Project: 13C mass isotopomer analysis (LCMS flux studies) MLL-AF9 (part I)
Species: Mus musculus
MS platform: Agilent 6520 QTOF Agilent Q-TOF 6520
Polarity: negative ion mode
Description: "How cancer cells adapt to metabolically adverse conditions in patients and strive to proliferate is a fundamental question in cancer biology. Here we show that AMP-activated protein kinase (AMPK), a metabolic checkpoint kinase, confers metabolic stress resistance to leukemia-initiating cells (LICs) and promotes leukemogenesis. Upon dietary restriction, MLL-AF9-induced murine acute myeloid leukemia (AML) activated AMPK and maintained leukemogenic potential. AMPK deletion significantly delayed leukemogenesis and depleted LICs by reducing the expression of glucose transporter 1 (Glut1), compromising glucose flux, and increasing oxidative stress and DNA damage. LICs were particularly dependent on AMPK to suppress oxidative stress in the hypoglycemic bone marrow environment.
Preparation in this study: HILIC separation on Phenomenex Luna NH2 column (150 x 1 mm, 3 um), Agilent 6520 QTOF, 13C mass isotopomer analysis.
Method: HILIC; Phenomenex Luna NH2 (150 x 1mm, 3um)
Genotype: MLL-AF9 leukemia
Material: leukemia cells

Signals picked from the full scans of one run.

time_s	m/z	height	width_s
1900	631.503	2.3e3	16
1900	756.479	1.8e3	13
1901	519.271	1.5e3	23
1901	679.520	1.3e3	20
1902	1027.361	2.4e3	74
1902	876.618	2.0e3	64
1904	769.544	2.2e3	56
1904	466.144	1.8e3	9
1904	599.440	1.7e3	11
1904	850.647	1.7e3	61
1904	271.154	1.4e3	15
1904	907.595	1.3e3	63
1905	586.514	2.4e3	125
1905	634.491	1.2e3	80
1906	775.559	5.2e3	107
1906	824.582	1.9e3	9
1906	311.170	1.5e3	6
1906	756.471	1.3e3	13
1907	723.506	3.4e3	10
1907	703.518	2.2e3	163
1908	673.482	2.5e3	170
1908	669.451	1.3e3	33
1909	119.035	2.1e3	57
1909	329.095	1.4e3	7
1910	671.619	1.4e3	7
1911	871.682	1.5e3	186
1914	658.565	1.3e3	59
1916	702.525	2.9e3	103
1916	683.568	2.5e3	5
1916	119.033	2.1e3	9
1916	466.123	1.8e3	10
1916	347.088	1.3e3	37
1917	407.154	1.4e3	83
1918	345.085	2.5e3	6
1919	329.092	1.7e3	134
1919	870.616	1.4e3	70
1920	544.469	1.3e3	30
1920	687.570	1.3e3	8
1921	771.570	1.8e3	97
1922	779.574	1.7e3	16
1922	729.537	1.5e3	69
1925	726.538	6.1e3	119
1926	677.535	2.1e3	35
1926	630.541	1.8e3	45
1926	171.137	1.6e3	49
1927	755.552	1.8e3	20
1927	832.623	1.4e3	11
1927	249.976	1.3e3	20
1928	599.445	2.0e3	63
1928	580.078	1.6e3	79
1928	445.230	1.4e3	15
1928	519.268	1.3e3	18
1930	743.539	1.4e3	80
1931	257.924	2.0e3	91
1931	208.933	2.0e3	71
1931	639.208	1.3e3	91
1933	443.235	2.6e3	96
1933	331.099	1.5e3	162
1934	776.567	2.1e3	78
1934	657.492	1.7e3	10
1935	808.596	1.4e3	85
1937	728.532	2.6e3	86
1937	330.916	1.9e3	9
1937	259.920	1.4e3	92
1937	325.183	1.3e3	52
1938	465.149	4.5e3	20
1939	388.129	1.4e3	111
1940	330.078	1.3e3	34
1940	248.042	1.3e3	57
1940	672.609	1.2e3	49
1941	687.598	1.6e3	8
1941	519.265	1.4e3	13
1942	393.278	1.6e3	90
1943	466.145	1.9e3	14
1943	956.975	1.4e3	53
1943	400.052	1.4e3	89
1944	765.581	1.5e3	83
1947	788.552	1.3e3	49
1948	539.322	1.6e3	36
1948	519.270	1.6e3	25
1948	878.521	1.4e3	69
1950	345.090	2.6e3	156
1950	466.170	1.4e3	8
1951	466.122	1.9e3	8
1951	332.915	1.3e3	71
1952	727.540	2.6e3	118
1952	777.567	1.3e3	39
1953	518.278	2.4e3	56
1955	672.611	1.4e3	19
1957	667.596	2.0e3	106
1958	208.933	2.1e3	20
1959	331.102	1.3e3	18
1960	121.029	1.3e3	43
1961	802.573	1.6e3	51
1961	657.534	1.5e3	8
1963	261.056	1.9e3	172
1963	648.470	1.8e3	186
1963	832.629	1.7e3	78
1963	523.108	1.6e3	138
1963	657.486	1.5e3	10
1963	657.565	1.5e3	10
1963	271.152	1.3e3	52
1964	289.058	2.3e3	166
1964	829.591	1.8e3	134
1965	662.530	1.9e3	175
1965	687.572	1.3e3	13
1966	695.464	1.3e3	89
1967	283.263	2.6e3	103
1969	330.918	2.3e3	157
1969	687.583	1.7e3	10
1971	119.034	2.4e3	33
1972	737.534	2.0e3	129
1972	728.541	1.5e3	42
1972	658.565	1.4e3	35
1972	703.529	1.3e3	17
1975	466.150	1.7e3	15
1975	572.479	1.5e3	72
1978	465.146	4.5e3	28
1979	852.632	1.5e3	68
1979	600.238	1.3e3	10
1980	330.078	1.4e3	16
1981	828.588	3.7e3	118
1982	852.633	1.6e3	46
1982	672.604	1.5e3	23
1983	784.561	1.6e3	47
1984	736.530	3.5e3	115
1984	208.933	2.1e3	33
1985	996.007	3.2e3	13
1990	445.228	1.4e3	9
1991	443.234	2.6e3	60
1991	625.460	2.0e3	74
1991	752.548	1.9e3	63
1992	854.604	1.4e3	72
1994	771.577	1.3e3	6
1994	671.463	1.3e3	23
1997	465.143	4.3e3	9
1997	805.985	3.6e3	4
1997	330.077	1.4e3	6
1997	259.920	1.3e3	45
1998	525.144	1.4e3	49
1998	658.572	1.4e3	18
1998	704.575	1.3e3	12
1999	655.559	1.6e3	134
1999	679.528	1.3e3	87
2002	465.150	4.4e3	60
2002	257.924	1.8e3	44
2003	830.593	2.9e3	133
2003	289.058	2.4e3	72
2003	556.485	2.1e3	78
2003	330.080	1.3e3	44
2004	669.607	1.9e3	138
2004	702.516	1.7e3	15
2005	232.923	1.7e3	122
2005	704.568	1.6e3	7
2005	854.607	1.4e3	26
2007	687.589	1.4e3	19
2007	576.495	1.3e3	21
2007	423.094	1.2e3	29
2009	401.048	1.6e3	66
2009	466.153	1.6e3	13
2010	675.336	1.4e3	109
2011	700.535	1.9e3	16
2011	796.558	1.5e3	21
2012	154.946	1.7e3	136
2013	580.081	1.4e3	51
2014	504.096	1.3e3	17
2014	388.131	1.3e3	39
2015	655.554	1.4e3	11
2017	657.494	1.4e3	6
2018	466.147	1.7e3	17
2020	865.597	2.2e3	15
2020	359.115	1.4e3	114
2020	705.559	1.3e3	18
2021	662.533	1.8e3	19
2023	690.513	1.4e3	77
2023	679.534	1.3e3	45
2024	289.060	2.0e3	15
2024	704.574	1.7e3	23
2025	731.573	1.4e3	56
2027	648.466	1.6e3	22
2027	773.153	1.5e3	57
2027	824.553	1.3e3	15
2031	581.080	1.4e3	9
2031	393.277	1.4e3	91
2032	445.229	1.4e3	44
2033	274.051	2.0e3	164
2033	655.559	1.4e3	42
2033	667.296	1.3e3	98
2035	119.032	1.9e3	12
2035	603.475	1.4e3	56
2036	832.618	1.9e3	37
2036	676.503	1.5e3	51
2037	261.055	1.7e3	79
2038	700.518	1.3e3	9
2040	657.534	1.5e3	21
2040	580.079	1.3e3	40
2043	891.635	5.3e3	91
2043	832.625	1.7e3	30
2044	671.614	1.7e3	9
2044	466.125	1.5e3	8
